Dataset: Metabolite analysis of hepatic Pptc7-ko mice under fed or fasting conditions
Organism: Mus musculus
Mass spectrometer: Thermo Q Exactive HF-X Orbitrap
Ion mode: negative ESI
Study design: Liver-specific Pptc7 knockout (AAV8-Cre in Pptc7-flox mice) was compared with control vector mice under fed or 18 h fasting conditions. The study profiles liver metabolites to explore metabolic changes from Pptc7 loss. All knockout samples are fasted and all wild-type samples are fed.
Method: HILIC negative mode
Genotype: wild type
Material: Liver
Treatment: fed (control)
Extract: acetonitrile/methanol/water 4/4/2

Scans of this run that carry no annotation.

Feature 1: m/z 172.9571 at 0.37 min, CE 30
(154.9466 | 100)
(172.9573 | 14)

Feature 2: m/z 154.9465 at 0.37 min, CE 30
(59.0127 | 100)
(154.9465 | 27)

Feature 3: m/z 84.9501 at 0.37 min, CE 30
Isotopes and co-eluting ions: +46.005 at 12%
(57.9922 | 1)
(68.9552 | 3)
(84.9502 | 100)

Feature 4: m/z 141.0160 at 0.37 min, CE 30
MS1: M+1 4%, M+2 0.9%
(59.0127 | 100)
(141.0199 | 15)

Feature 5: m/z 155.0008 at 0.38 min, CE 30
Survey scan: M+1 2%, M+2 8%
(59.0127 | 100)

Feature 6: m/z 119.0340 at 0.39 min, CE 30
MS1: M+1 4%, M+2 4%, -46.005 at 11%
(61.9872 | 34)
(79.9563 | 100)
(93.0336 | 4)
(94.0287 | 3)

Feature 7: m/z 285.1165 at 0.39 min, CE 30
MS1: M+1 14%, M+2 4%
(285.1164 | 100)
(285.2701 | 1)

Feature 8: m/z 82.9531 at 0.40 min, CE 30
(66.9581 | 4)
(82.9531 | 100)

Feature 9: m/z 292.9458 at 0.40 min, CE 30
(232.9244 | 19)
(274.8808 | 100)

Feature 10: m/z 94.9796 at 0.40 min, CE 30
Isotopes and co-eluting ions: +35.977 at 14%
(76.9690 | 100)
(79.9563 | 5)
(94.9796 | 61)

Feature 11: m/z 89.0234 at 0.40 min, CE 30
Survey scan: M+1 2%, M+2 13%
(60.9920 | 1)
(62.0024 | 1)
(68.9983 | 1)
(71.0128 | 2)
(87.0078 | 1)
(89.0234 | 100)

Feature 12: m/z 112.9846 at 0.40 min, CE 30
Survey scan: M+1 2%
(68.9947 | 100)
(112.9846 | 8)

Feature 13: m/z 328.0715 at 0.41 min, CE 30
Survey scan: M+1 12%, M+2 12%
(80.9641 | 7)
(188.1108 | 100)
(328.0715 | 17)

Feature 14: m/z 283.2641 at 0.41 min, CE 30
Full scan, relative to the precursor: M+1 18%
(282.9562 | 1)
(283.0420 | 1)
(283.0619 | 1)
(283.1114 | 2)
(283.2642 | 100)

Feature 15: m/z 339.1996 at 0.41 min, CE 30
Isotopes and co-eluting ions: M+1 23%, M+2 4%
(256.9030 | 2)
(339.1997 | 100)

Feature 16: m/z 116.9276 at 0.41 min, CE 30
(99.9248 | 10)
(116.9276 | 100)

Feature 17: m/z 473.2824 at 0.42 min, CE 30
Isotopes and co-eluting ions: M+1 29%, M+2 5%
(473.2824 | 100)

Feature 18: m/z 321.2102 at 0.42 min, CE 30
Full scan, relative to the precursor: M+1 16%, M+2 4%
(96.9591 | 8)
(321.2104 | 100)

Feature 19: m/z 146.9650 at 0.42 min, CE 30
(61.9873 | 100)

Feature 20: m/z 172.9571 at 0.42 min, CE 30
(154.9465 | 100)
(172.9572 | 14)

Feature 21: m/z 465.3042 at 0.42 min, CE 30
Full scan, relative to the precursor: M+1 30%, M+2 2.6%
(96.9591 | 22)
(465.3042 | 100)

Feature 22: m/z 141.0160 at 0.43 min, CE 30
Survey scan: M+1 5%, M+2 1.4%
(59.0127 | 100)
(141.0198 | 21)

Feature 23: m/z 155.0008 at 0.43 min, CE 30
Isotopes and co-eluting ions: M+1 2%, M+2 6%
(59.0127 | 100)

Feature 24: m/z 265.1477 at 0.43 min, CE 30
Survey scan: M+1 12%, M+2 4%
(96.9591 | 15)
(265.1478 | 100)

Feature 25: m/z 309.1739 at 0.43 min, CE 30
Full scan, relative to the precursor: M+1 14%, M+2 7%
(96.9591 | 5)
(309.1740 | 100)

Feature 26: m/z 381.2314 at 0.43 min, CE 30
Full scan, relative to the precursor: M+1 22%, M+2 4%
(96.9591 | 4)
(381.2313 | 100)

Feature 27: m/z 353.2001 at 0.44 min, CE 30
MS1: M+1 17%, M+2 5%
(96.9591 | 4)
(353.1998 | 100)

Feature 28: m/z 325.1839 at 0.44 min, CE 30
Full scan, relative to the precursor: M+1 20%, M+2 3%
(183.0105 | 1)
(325.1841 | 100)

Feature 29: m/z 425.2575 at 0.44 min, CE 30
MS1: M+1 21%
(96.9591 | 3)
(340.2029 | 1)
(425.2577 | 100)

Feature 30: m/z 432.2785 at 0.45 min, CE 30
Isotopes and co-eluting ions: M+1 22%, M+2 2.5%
(96.9591 | 22)
(432.2787 | 100)

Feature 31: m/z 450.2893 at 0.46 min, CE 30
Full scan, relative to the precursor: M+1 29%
(96.9591 | 12)
(450.2895 | 100)

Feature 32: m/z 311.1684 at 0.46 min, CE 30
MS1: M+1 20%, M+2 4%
(183.0105 | 1)
(311.1686 | 100)

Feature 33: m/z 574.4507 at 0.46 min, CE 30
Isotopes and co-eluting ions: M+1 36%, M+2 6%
(336.2207 | 1)
(350.2367 | 1)
(574.4513 | 100)

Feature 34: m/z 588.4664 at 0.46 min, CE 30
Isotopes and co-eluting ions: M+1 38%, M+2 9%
(336.2214 | 32)
(350.2368 | 25)
(588.4677 | 100)

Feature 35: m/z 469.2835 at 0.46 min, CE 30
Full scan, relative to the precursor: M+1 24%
(96.9591 | 3)
(469.2838 | 100)

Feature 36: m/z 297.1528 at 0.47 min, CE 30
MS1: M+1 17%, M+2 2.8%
(183.0107 | 1)
(297.1528 | 100)

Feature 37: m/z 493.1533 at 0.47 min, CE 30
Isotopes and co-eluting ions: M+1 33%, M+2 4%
(96.9592 | 10)
(359.0806 | 3)
(493.1539 | 100)

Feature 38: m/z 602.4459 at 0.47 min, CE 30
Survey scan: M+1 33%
(336.2213 | 4)
(350.2370 | 100)
(364.2526 | 5)
(602.4460 | 8)

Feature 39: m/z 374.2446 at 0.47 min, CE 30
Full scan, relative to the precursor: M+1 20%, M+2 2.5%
(373.7767 | 1)
(374.2448 | 100)

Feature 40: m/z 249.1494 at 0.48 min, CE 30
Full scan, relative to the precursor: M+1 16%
(205.1593 | 6)
(249.1495 | 100)

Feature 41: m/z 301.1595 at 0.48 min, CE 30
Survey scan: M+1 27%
(217.0716 | 2)
(285.1345 | 1)
(286.1361 | 6)
(301.1597 | 100)

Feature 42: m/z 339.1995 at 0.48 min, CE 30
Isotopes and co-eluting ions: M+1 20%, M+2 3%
(183.0105 | 1)
(339.1997 | 100)

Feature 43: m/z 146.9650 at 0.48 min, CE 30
(61.9872 | 100)

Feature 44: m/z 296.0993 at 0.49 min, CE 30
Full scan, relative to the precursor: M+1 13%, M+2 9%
(188.1108 | 100)
(296.0993 | 8)

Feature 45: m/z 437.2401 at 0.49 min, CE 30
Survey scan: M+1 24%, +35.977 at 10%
(61.9873 | 100)
(283.2640 | 6)

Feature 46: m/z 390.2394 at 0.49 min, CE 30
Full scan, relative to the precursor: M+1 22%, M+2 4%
(59.0127 | 1)
(372.2286 | 1)
(390.2399 | 100)

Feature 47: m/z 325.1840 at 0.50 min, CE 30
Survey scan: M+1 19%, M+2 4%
(183.0107 | 1)
(325.1842 | 100)

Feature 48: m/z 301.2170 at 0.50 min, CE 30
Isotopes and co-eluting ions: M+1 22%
(283.2064 | 2)
(301.2171 | 100)

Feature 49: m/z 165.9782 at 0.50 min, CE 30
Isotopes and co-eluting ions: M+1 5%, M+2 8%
(134.0061 | 2)
(165.9783 | 100)

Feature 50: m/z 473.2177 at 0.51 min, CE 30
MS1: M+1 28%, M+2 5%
(59.0128 | 100)
(94.9796 | 7)

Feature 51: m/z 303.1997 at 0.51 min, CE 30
(302.8918 | 1)
(303.2329 | 100)

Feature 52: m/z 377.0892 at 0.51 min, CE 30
(297.1133 | 5)
(298.1166 | 100)

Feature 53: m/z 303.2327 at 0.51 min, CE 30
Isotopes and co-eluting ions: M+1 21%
(303.2330 | 100)

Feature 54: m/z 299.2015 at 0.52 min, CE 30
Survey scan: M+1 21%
(299.2015 | 100)

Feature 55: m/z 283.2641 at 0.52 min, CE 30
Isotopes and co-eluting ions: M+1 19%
(283.2641 | 100)

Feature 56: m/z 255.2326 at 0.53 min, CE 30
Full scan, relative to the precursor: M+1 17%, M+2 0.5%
(254.9697 | 1)
(255.2328 | 100)

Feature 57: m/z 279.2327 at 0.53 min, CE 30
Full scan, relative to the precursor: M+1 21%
(261.2223 | 1)
(279.2328 | 100)

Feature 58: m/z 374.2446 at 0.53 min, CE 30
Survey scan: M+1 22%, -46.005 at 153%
(124.0065 | 4)
(374.2447 | 100)

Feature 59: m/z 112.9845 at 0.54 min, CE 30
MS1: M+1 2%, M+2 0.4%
(68.9947 | 100)
(112.9846 | 7)

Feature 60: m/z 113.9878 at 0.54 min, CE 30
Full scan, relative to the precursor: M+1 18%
(68.9947 | 100)
(69.9981 | 97)
(113.9880 | 12)

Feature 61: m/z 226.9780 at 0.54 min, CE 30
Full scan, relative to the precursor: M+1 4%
(68.9946 | 28)
(112.9846 | 100)

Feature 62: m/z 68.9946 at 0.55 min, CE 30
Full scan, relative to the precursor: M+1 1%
(56.3256 | 2)
(57.6845 | 2)
(58.2394 | 2)
(59.0934 | 2)
(60.5189 | 2)
(68.9947 | 100)

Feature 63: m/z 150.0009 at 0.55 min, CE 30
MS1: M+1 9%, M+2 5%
(150.0011 | 100)

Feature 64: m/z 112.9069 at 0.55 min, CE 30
(68.9947 | 100)

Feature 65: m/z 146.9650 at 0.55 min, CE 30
(61.9872 | 100)

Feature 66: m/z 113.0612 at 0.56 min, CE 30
(68.9946 | 100)

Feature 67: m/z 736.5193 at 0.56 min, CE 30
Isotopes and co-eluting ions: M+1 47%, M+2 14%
(654.5175 | 1)
(736.5198 | 100)

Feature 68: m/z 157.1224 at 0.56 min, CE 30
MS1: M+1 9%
(59.0127 | 1)
(157.1226 | 100)

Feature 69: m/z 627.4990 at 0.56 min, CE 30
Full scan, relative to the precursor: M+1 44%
(627.4996 | 100)

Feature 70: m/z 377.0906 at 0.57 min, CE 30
(80.9641 | 4)
(96.9591 | 21)
(112.9845 | 4)
(124.0064 | 31)
(243.0176 | 4)
(270.2074 | 12)
(297.1129 | 5)
(298.1165 | 100)
(360.1487 | 4)

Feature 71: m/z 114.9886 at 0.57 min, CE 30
(68.9947 | 100)
(69.9980 | 4)
(114.9888 | 6)

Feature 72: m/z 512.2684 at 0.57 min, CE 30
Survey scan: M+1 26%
(512.2686 | 100)

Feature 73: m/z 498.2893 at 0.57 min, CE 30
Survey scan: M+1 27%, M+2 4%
(498.2895 | 100)

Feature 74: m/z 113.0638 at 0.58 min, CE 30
(68.9946 | 100)

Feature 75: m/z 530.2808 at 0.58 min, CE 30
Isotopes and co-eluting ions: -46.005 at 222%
(59.0127 | 2)
(61.9873 | 3)
(68.9946 | 2)
(96.9590 | 3)
(112.9845 | 10)
(122.9750 | 2)
(124.0063 | 2)
(226.8392 | 2)
(302.2207 | 4)
(416.2231 | 2)
(425.3070 | 1)
(448.1396 | 2)
(452.3565 | 2)
(530.2820 | 100)

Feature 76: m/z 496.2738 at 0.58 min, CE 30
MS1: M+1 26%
(62.0041 | 1)
(177.2212 | 1)
(227.0454 | 2)
(358.2523 | 1)
(443.2891 | 1)
(496.2737 | 100)

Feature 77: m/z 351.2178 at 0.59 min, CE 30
(59.0124 | 5)
(96.9592 | 16)
(205.1595 | 8)
(255.2330 | 8)
(269.1761 | 5)
(269.2125 | 4)
(271.0972 | 5)
(271.1339 | 5)
(273.1949 | 100)
(351.2185 | 69)

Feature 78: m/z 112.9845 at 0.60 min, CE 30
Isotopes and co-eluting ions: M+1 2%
(68.9946 | 100)
(112.9846 | 8)

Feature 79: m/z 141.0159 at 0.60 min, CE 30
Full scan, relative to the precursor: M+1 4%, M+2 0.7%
(59.0127 | 100)
(141.0197 | 4)

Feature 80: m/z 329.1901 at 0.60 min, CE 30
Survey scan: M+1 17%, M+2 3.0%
(63.9613 | 12)
(102.0210 | 8)
(110.9003 | 8)
(116.9018 | 8)
(124.0064 | 28)
(132.1136 | 8)
(133.8329 | 8)
(223.7757 | 8)
(251.2126 | 22)
(253.0830 | 9)
(254.8685 | 10)
(329.1904 | 100)

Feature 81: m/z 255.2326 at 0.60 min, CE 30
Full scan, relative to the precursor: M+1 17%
(254.9682 | 1)
(255.2328 | 100)

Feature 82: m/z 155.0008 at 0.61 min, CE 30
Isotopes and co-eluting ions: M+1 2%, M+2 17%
(59.0127 | 100)
(60.9860 | 4)
(68.9946 | 3)
(112.9846 | 13)

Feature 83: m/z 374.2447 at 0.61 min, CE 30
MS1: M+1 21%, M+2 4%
(373.7769 | 1)
(374.2448 | 100)

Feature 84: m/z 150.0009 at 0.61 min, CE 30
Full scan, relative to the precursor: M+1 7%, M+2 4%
(105.9538 | 1)
(150.0010 | 100)

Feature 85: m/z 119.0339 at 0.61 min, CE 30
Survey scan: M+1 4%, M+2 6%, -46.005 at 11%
(59.0127 | 100)
(79.0362 | 33)
(94.1075 | 31)

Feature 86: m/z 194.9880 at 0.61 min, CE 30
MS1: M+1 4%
(59.0127 | 3)
(68.9946 | 22)
(101.0009 | 34)
(112.9845 | 100)
(176.9285 | 3)

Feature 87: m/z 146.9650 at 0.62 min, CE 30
(57.9746 | 12)
(61.9873 | 100)

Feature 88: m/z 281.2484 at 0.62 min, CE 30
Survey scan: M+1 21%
(280.9443 | 1)
(281.2485 | 100)

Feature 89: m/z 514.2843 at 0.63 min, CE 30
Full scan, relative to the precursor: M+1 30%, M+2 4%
(61.9872 | 1)
(514.2843 | 100)

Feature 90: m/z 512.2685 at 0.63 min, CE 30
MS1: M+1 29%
(512.2687 | 100)

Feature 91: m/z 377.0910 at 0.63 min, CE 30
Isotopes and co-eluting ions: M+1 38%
(61.9873 | 95)
(68.9947 | 19)
(96.9590 | 25)
(112.9846 | 100)
(124.0065 | 38)
(264.1580 | 35)
(274.8811 | 30)
(277.8771 | 10)
(282.2515 | 19)
(292.8918 | 27)
(293.1783 | 15)
(298.1164 | 91)
(314.8738 | 32)
(317.8712 | 8)
